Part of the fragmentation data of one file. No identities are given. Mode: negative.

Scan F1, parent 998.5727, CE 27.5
253.874 91
339.043 99
344.191 92
487.763 91
511.823 100

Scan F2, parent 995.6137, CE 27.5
78.959 14
140.012 2
152.996 3
214.049 2
279.233 100
280.236 10
476.278 66
477.282 9

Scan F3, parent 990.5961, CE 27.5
78.959 92
96.970 6
152.996 20
171.007 21
279.233 16
402.241 3
476.278 100
477.281 13

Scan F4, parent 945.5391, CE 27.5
78.959 52
96.970 7
150.980 2
152.996 100
171.007 4
431.221 36
432.224 4

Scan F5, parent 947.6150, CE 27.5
78.959 20
140.012 5
196.038 10
214.049 2
255.233 100
256.236 8
452.278 92
453.281 9

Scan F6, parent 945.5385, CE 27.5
78.959 54
96.970 7
150.980 2
152.996 100
171.007 4
431.220 45
432.224 5

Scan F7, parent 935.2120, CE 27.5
71.014 2
115.004 2
133.014 5
134.038 7
151.004 4
193.051 7
199.040 2
201.019 5
203.035 5
227.035 4
231.030 5
243.030 3
255.030 4
271.025 59
272.028 5
299.020 100
300.023 8
625.142 29
626.146 5

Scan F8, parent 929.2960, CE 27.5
227.035 14
229.051 6
255.030 28
256.035 4
257.045 4
284.033 43
285.040 59
286.044 5
593.151 100
594.155 16

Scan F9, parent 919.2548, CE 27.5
71.014 5
85.030 3
107.014 3
109.030 4
115.004 4
119.050 14
133.015 6
151.004 12
163.040 6
177.020 3
178.999 7
227.035 4
243.030 10
255.030 21
269.045 5
270.053 3
271.025 62
272.029 7
281.045 4
283.024 10
297.041 6
299.020 38
300.027 100
301.033 16
311.019 3
326.043 23
327.050 6
420.085 3
433.093 3
446.066 3
755.207 48
756.211 9
781.223 9
803.207 2
901.248 4
919.255 41

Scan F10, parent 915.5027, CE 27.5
78.959 29
96.970 2
152.996 46
171.006 10
227.033 3
245.043 48
253.217 20
433.236 3
481.257 100
482.261 12

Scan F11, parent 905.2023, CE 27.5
119.050 4
133.015 3
151.004 3
163.040 3
199.040 2
201.020 6
203.035 5
227.035 6
231.030 6
243.029 3
255.030 4
271.025 66
272.028 5
299.020 100
300.023 9
625.142 31
626.146 5

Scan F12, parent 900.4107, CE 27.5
62.985 63
71.014 84
83.033 27
85.029 33
89.024 48
101.025 62
113.024 36
125.024 39
306.868 28
487.161 28
559.187 67
560.191 52
561.191 100
562.196 83
577.201 39
578.210 35
579.209 34
831.136 30
900.415 56

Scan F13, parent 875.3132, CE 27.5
71.014 3
73.030 2
101.025 3
122.061 2
132.046 4
158.025 2
160.041 3
176.036 4
190.051 9
224.095 4
239.119 9
240.105 3
241.098 3
253.062 6
255.114 2
267.077 2
268.085 4
281.093 2
283.109 31
284.113 3
309.088 8
327.099 17
371.089 16
403.115 100
404.118 12
427.197 4
844.281 3

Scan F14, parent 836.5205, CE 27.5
61.988 100

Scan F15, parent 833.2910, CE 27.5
59.014 3
106.067 3
132.046 6
187.088 17
210.080 3
212.059 6
213.067 4
223.088 5
224.095 10
225.069 3
225.103 16
237.103 4
239.119 10
241.098 18
243.041 4
249.103 4
250.074 6
251.082 29
252.088 3
257.129 16
265.098 14
267.114 32
268.116 3
293.093 36
294.097 3
311.104 30
312.106 3
355.094 9
577.209 3
579.189 5
623.179 3
757.275 16
758.279 4
801.265 100
802.268 24
833.291 6

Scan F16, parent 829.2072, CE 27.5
59.014 6
60.993 20
71.014 4
88.988 100
134.038 10
193.051 16
194.054 4
227.035 7
255.030 13
284.033 21
285.039 4
739.211 24
740.213 6

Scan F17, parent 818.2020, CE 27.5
151.004 6
178.999 3
227.036 2
243.030 10
254.023 2
255.030 23
256.034 2
271.025 53
272.030 5
299.022 2
300.028 100
301.032 12
755.207 69
756.211 14

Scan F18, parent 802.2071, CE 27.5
61.988 54
151.004 4
227.035 32
228.039 3
255.030 65
256.035 8
284.033 100
285.038 19
739.211 73
740.214 17

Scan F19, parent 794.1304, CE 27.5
74.991 40
79.957 13
80.965 3
95.952 47
96.960 87
133.014 3
166.033 3
259.012 2
408.043 100
409.046 9

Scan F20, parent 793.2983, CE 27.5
73.030 6
99.926 9
116.929 100
117.019 11
117.929 6

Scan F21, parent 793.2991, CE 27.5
73.030 4
99.926 9
116.929 100
117.020 7
117.929 6

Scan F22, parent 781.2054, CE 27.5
78.959 43
96.970 100
341.109 4
439.086 28
440.089 2

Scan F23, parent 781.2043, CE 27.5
78.959 44
89.024 2
96.970 100
341.109 4
439.086 28
440.089 2

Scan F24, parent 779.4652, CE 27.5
96.960 67
265.148 100
266.151 8

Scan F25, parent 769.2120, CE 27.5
59.014 5
79.958 3
96.960 100
106.066 2
108.046 2
136.077 3
225.104 2
257.129 10
267.114 6
311.104 2
436.188 6
551.230 3
595.220 6
639.211 4
671.237 27
672.239 7

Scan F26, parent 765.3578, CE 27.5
60.993 18
88.004 3
88.988 100
89.024 14

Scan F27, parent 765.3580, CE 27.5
60.993 17
88.004 3
88.988 100
89.025 16

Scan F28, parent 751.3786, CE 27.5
72.993 3
75.009 100
277.217 4
397.135 8
415.145 3

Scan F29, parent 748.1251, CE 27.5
71.014 3
74.991 37
79.957 13
80.965 3
95.952 45
96.960 84
101.024 2
115.004 3
133.014 10
135.045 2
166.033 3
179.035 3
259.012 2
408.043 100
409.045 10

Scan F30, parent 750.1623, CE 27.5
74.991 35
79.957 11
80.965 2
95.952 43
96.960 79
166.033 3
259.013 2
408.043 100
409.046 9

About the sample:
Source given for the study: Carica papaya
Acquired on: Q Exactive
Data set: Reference metabolome of Carica papaya, several tissues, redundant spectra removed
